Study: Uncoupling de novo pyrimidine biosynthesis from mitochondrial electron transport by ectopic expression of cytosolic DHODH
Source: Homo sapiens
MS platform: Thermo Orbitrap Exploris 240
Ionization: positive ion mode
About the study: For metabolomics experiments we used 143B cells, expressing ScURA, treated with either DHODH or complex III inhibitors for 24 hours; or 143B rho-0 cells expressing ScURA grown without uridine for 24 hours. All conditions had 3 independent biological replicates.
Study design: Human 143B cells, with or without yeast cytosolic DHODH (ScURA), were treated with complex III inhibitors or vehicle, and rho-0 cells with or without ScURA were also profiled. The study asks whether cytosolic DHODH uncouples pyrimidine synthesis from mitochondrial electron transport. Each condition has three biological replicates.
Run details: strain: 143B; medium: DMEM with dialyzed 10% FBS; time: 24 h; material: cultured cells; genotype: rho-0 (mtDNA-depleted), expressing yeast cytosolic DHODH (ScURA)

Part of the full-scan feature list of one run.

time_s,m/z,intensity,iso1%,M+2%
153,259.129,2.9e5,-,-
153,140.071,2.9e5,-,-
153,246.170,2.9e5,-,-
153,132.102,2.9e5,-,-
153,225.123,2.8e5,-,-
153,140.082,2.8e5,-,-
153,299.094,2.7e5,-,-
153,369.213,2.6e5,-,-
153,144.066,2.5e5,-,-
153,480.344,2.3e5,-,-
153,343.296,2.3e5,-,-
153,238.107,2.2e5,-,-
153,252.109,2.1e5,-,-
153,269.161,2.1e5,-,-
153,243.134,2.1e5,-,-
153,263.096,2.1e5,-,-
153,197.103,2.0e5,-,-
153,302.150,2.0e5,-,-
153,91.054,1.9e5,-,-
153,116.071,1.8e5,-,-
153,633.419,1.8e5,85,-
153,260.186,1.8e5,-,-
153,97.040,1.7e5,-,-
153,212.128,1.7e5,-,-
153,186.112,1.7e5,-,-
153,227.139,1.6e5,-,-
153,244.154,1.6e5,-,-
153,435.285,1.6e5,-,-
153,601.335,1.6e5,-,-
153,196.097,1.5e5,-,-
153,164.092,1.5e5,-,-
153,421.270,1.5e5,-,-
153,126.091,1.5e5,-,-
153,342.203,1.5e5,-,-
153,231.170,1.5e5,-,-
153,216.123,1.5e5,-,-
153,187.108,1.4e5,-,-
153,182.080,1.4e5,-,-
153,213.123,1.4e5,-,-
153,257.150,1.4e5,-,-
153,298.347,1.4e5,-,-
153,240.123,1.4e5,-,-
153,180.102,1.4e5,-,-
153,232.118,1.3e5,-,-
153,392.218,1.3e5,-,-
153,217.107,1.3e5,-,-
153,83.060,1.3e5,-,-
153,168.102,1.2e5,-,-
153,158.081,1.2e5,-,-
153,222.113,1.2e5,-,-
153,197.129,1.2e5,-,-
153,185.092,1.2e5,-,-
153,171.102,1.1e5,-,-
153,144.102,1.1e5,-,-
153,234.134,1.1e5,-,-
153,466.328,1.1e5,-,-
153,148.097,1.0e5,-,-
153,200.092,1.0e5,-,-
153,199.108,9.4e4,-,-
153,183.102,9.2e4,-,-
153,169.086,9.0e4,-,-
153,134.081,8.8e4,-,-
153,430.389,8.8e4,-,-
153,285.181,8.6e4,-,-
153,152.107,8.2e4,-,-
153,113.071,8.1e4,-,-
153,227.128,8.1e4,-,-
153,76.075,7.8e4,-,-
153,117.102,7.7e4,-,-
153,224.128,6.8e4,-,-
153,258.279,6.8e4,-,-
153,175.133,6.8e4,-,-
153,438.297,6.0e4,-,-
154,150.055,6.2e5,-,-
154,169.069,4.0e5,-,-
154,172.097,3.0e5,-,-
154,271.165,2.5e5,-,-
154,509.185,2.3e5,-,-
154,156.102,1.7e5,-,-
154,282.142,1.5e5,-,-
154,244.118,8.9e4,-,-
154,315.301,8.5e4,-,-
154,186.076,8.2e4,-,-
154,114.055,8.2e4,-,-
154,172.153,7.8e4,-,-
155,271.075,2.7e5,-,-
155,203.103,2.4e5,-,-
155,225.085,1.2e5,-,-
156,141.066,1.6e5,-,-
156,156.981,1.5e5,-,-
156,142.086,1.1e6,7,-
156,194.085,9.4e5,-,-
156,160.097,8.7e5,7,-
156,128.954,1.3e5,-,-
158,304.309,1.3e5,-,-
158,413.266,7.4e4,-,-
160,212.033,8.1e4,-,-
161,146.165,2.3e5,-,-
161,144.982,1.1e5,-,-
162,402.358,1.8e5,38,-
162,369.352,8.0e4,-,-
162,419.316,6.6e4,-,-
163,90.055,1.3e5,-,-
164,194.085,9.6e5,-,-
164,76.075,7.3e4,-,-
165,195.123,5.2e5,-,-
165,254.102,1.3e5,-,-
165,394.316,6.4e4,-,-
166,226.925,1.0e5,-,-
166,220.161,8.8e4,-,-
166,377.146,7.9e4,-,-
166,103.087,7.2e4,-,-
166,95.060,6.0e4,-,-
167,244.104,1.8e5,-,-
167,684.203,9.4e4,-,-
167,175.108,7.7e4,-,-
167,733.403,6.1e4,-,-
168,264.082,6.3e5,-,-
168,453.188,6.3e5,25,-
168,220.129,2.5e5,-,-
168,164.092,1.5e5,-,-
168,242.108,1.5e5,-,-
168,98.024,1.5e5,-,-
168,280.056,9.5e4,-,-
168,134.027,9.4e4,-,-
168,98.060,6.7e4,-,-
168,76.075,6.7e4,-,-
168,223.180,6.1e4,-,-
169,483.193,6.8e5,20,-
169,90.055,3.5e5,-,-
169,480.232,1.3e5,-,-
169,226.927,1.2e5,-,-
169,243.097,1.0e5,-,-
169,237.185,7.9e4,-,-
169,724.285,6.4e4,-,-
169,258.074,7.7e5,11,9
169,304.312,1.5e5,-,-
169,213.149,7.6e4,-,-
169,60.525,7.5e4,-,-
169,499.167,6.7e4,-,-
170,221.115,6.2e5,-,-
170,505.175,3.1e5,17,-
170,227.175,6.8e4,-,-
170,157.170,6.2e4,-,-
170,245.113,6.1e4,-,-
171,150.112,7.1e5,-,-
171,195.123,5.5e5,17,-
171,220.106,2.6e5,-,-
171,475.170,2.5e5,-,-
171,98.071,2.3e5,-,-
171,112.087,2.1e5,-,-
171,220.133,2.0e5,-,-
171,101.071,1.8e5,-,-
171,199.180,1.4e5,-,-
171,323.182,1.1e5,-,-
171,246.114,1.1e5,-,-
171,362.059,9.1e4,-,-
171,318.279,7.7e4,-,-
171,265.085,7.5e4,-,-
171,122.081,6.5e4,-,-
172,194.085,1.0e6,-,-
172,220.131,1.3e5,-,-
172,176.038,1.2e5,-,-
172,242.109,1.1e5,-,-
172,242.284,9.7e4,-,-
172,210.197,8.9e4,-,-
172,435.177,8.8e4,-,-
173,220.123,8.2e5,-,-
173,538.165,6.7e4,-,-
174,304.074,1.3e5,-,-
174,461.254,7.5e4,-,-
174,178.123,7.4e4,-,-
174,405.200,6.3e4,-,-
174,440.358,6.3e4,-,-
175,180.102,1.9e5,-,-
175,217.107,1.1e5,-,-
176,85.076,2.0e5,-,-
176,132.066,9.5e4,-,-
177,327.106,6.5e4,-,-
178,306.122,1.2e5,-,-
178,162.076,1.1e5,-,-
179,212.089,6.3e4,-,-
180,182.056,1.1e5,-,-
180,255.145,6.4e4,-,-
183,268.104,5.5e5,13,-
183,304.291,7.1e4,-,-
184,128.954,1.6e5,-,-
184,246.145,1.4e5,-,-
184,205.118,1.2e5,-,-
185,307.186,6.9e5,13,-
185,236.051,1.4e5,-,-
185,375.099,9.8e4,-,-
185,192.087,8.3e4,-,-
187,85.076,1.8e5,-,-
188,353.117,3.8e5,17,-
188,174.076,1.4e5,-,-
189,156.065,1.7e5,-,-
190,314.092,1.4e5,-,-
190,290.135,7.1e4,-,-
192,127.050,6.5e4,-,-
193,194.085,8.8e5,-,-
193,212.033,7.7e4,-,-
195,136.062,2.2e5,-,-
195,96.044,9.9e4,-,-
196,85.076,3.8e5,-,-
196,103.087,1.7e5,-,-
196,242.158,6.4e4,-,-
197,279.134,6.2e4,-,-
197,269.124,9.6e4,-,-
200,230.248,3.6e5,-,-
201,241.155,4.2e5,-,-
201,146.118,1.5e5,-,-
201,218.139,6.1e4,-,-
202,137.069,1.1e5,-,-
203,115.087,7.9e5,5,-
203,114.066,5.0e5,5,-
203,229.155,7.1e4,-,-
203,195.996,6.5e4,-,-
205,194.085,1.1e6,-,-
205,189.073,7.2e5,8,-
206,250.043,7.5e4,-,-
207,294.155,1.2e5,-,-
208,227.139,1.0e5,-,-
208,232.129,8.2e4,-,-
209,754.536,1.0e5,-,-
209,239.106,7.5e4,-,-
211,166.082,3.3e5,-,-
211,361.075,1.6e5,-,-
211,193.095,1.5e5,-,-
211,260.124,9.6e4,-,-
211,315.159,6.1e4,-,-
212,167.083,2.4e5,-,-
212,236.073,1.6e5,-,-
212,211.053,1.2e5,-,-
212,744.590,7.9e4,-,-
212,548.136,7.2e4,-,-
213,195.123,5.7e5,-,-
213,186.076,3.5e5,-,-
213,421.138,1.7e5,-,-
213,746.570,1.4e5,-,-
213,166.077,1.4e5,-,-
213,397.111,1.3e5,-,-
213,239.100,1.2e5,-,-
213,809.588,1.1e5,-,-
213,150.063,1.1e5,-,-
213,330.009,9.9e4,-,-
213,734.568,9.1e4,55,-
213,178.006,8.1e4,-,-
213,692.559,6.0e4,-,-
214,132.102,8.1e5,-,-
214,332.170,1.4e5,-,-
214,371.193,1.1e5,-,-
214,806.569,9.6e4,-,-
214,367.198,9.3e4,-,-
214,459.285,7.8e4,-,-
214,228.269,6.0e4,-,-
215,210.050,1.1e6,-,-
215,166.081,9.7e5,-,-
215,166.080,3.8e5,-,-
215,237.087,2.7e5,-,-
215,120.078,1.5e5,-,-
215,259.069,1.2e5,-,-
215,212.088,9.9e4,-,-
215,342.212,7.7e4,-,-
215,204.042,7.1e4,-,-
215,191.089,6.2e4,-,-
216,760.586,1.1e6,54,14
216,188.068,5.1e5,-,-
216,207.113,1.9e5,-,-
216,353.147,1.2e5,-,-
216,772.585,8.4e4,45,-
216,149.023,7.7e4,-,-
216,341.182,7.7e4,-,-
216,77.039,7.0e4,-,-
216,548.297,6.8e4,-,-
216,184.118,6.6e4,-,-
216,482.089,6.0e4,-,-
217,203.103,1.1e6,11,-
217,190.107,7.9e5,-,-
217,274.176,5.9e5,15,-
217,131.049,5.0e5,12,-
217,706.538,3.9e5,45,-
217,733.557,3.9e5,-,-
217,718.575,1.5e5,56,-
217,768.590,1.2e5,45,-
217,810.601,1.1e5,56,-
217,730.539,1.0e5,63,-
217,212.101,9.9e4,-,-
217,365.106,8.8e4,-,-
217,389.081,8.6e4,-,-
217,331.165,7.4e4,-,-
217,747.573,7.3e4,-,-
217,91.054,7.2e4,-,-
217,102.128,6.8e4,-,-
217,213.101,6.3e4,-,-
217,315.301,6.2e4,-,-
218,149.060,8.8e5,-,-
218,404.218,6.4e5,31,-
218,195.123,5.2e5,-,-
218,786.601,5.1e5,53,-
218,167.083,4.7e5,12,-
218,103.054,4.5e5,-,-
218,758.570,4.4e5,58,-
218,190.086,3.6e5,-,-
218,746.606,1.8e5,45,-
218,107.049,1.8e5,-,-
218,377.174,1.4e5,-,-
218,556.363,1.1e5,42,-
218,704.523,9.8e4,-,-
218,325.212,8.3e4,-,-
218,352.047,8.3e4,-,-
218,148.076,7.8e4,-,-
218,225.168,7.2e4,-,-
218,794.606,6.4e4,-,-
219,166.091,9.0e5,-,-
219,384.177,2.7e5,29,-
219,319.055,1.7e5,-,-
219,330.060,1.6e5,-,-
219,217.107,9.1e4,-,-
219,121.078,9.0e4,-,-
219,409.067,8.7e4,-,-
219,718.538,7.3e4,-,-
219,244.064,7.1e4,-,-
219,506.116,6.0e4,-,-
220,187.108,6.1e5,-,-
220,213.095,1.1e5,-,-
220,226.926,1.0e5,-,-
220,295.028,8.2e4,-,-
220,319.140,6.2e4,-,-
221,190.107,8.5e5,-,-
221,239.106,2.3e5,-,-
221,387.085,1.2e5,-,-
221,756.554,6.8e4,-,-
221,478.255,6.3e4,-,-
222,167.084,3.4e5,-,-
222,175.108,2.2e5,-,-
222,344.089,1.7e5,-,-
222,601.335,7.1e4,-,-
222,166.058,6.6e4,-,-
223,103.087,8.0e5,-,-
223,166.082,4.6e5,-,-
223,101.071,2.0e5,-,-
224,258.991,1.2e5,-,-
224,261.088,9.2e4,-,-
225,322.107,1.7e5,-,-
225,107.967,1.4e5,-,-
225,114.055,9.0e4,-,-
228,161.092,1.4e5,-,-
229,88.076,1.1e6,-,-
230,137.046,6.7e4,-,-
231,187.108,1.1e6,9,-
231,298.165,1.9e5,-,-
234,212.099,1.7e5,-,-
235,217.118,7.2e5,11,-
235,261.121,2.6e5,17,-
235,219.090,7.3e4,-,-
236,190.107,9.0e5,-,-
236,325.038,3.8e5,-,-
236,385.102,3.3e5,-,-
237,780.552,7.1e4,-,-
238,310.140,6.3e4,-,-
239,85.076,7.7e5,-,-
239,174.014,7.1e5,8,-
239,103.087,3.7e5,-,-
240,219.090,9.1e4,-,-
240,198.087,6.7e4,-,-
240,120.081,1.1e6,-,-
240,322.161,1.8e5,-,-
240,129.102,1.4e5,-,-
240,215.103,1.2e5,-,-
240,454.081,9.8e4,-,-
240,332.122,6.3e4,-,-
241,184.060,1.0e6,-,-
241,269.150,1.0e5,-,-
241,219.104,1.0e5,-,-
241,173.092,9.2e4,-,-
241,304.060,6.7e4,-,-
241,481.152,6.5e4,-,-
242,452.167,3.5e5,20,-
242,200.237,1.5e5,-,-
242,219.103,1.3e5,-,-
242,112.051,1.3e5,-,-
242,61.040,1.0e5,-,-
242,503.134,7.1e4,-,-
243,84.044,1.9e5,-,-
244,303.056,4.8e5,-,-
244,459.170,4.4e5,23,-
245,263.061,4.7e5,-,-
245,414.086,1.3e5,-,-
245,243.084,1.1e5,-,-
245,242.077,8.2e4,-,-
245,174.076,7.5e4,-,-
245,756.554,6.3e4,-,-
246,184.060,1.0e6,12,-
246,190.107,9.8e5,-,-
246,130.159,3.9e5,-,-
247,257.053,1.0e6,10,8
247,174.014,6.4e5,-,-
247,202.071,5.7e5,11,-
247,201.087,4.0e5,-,-
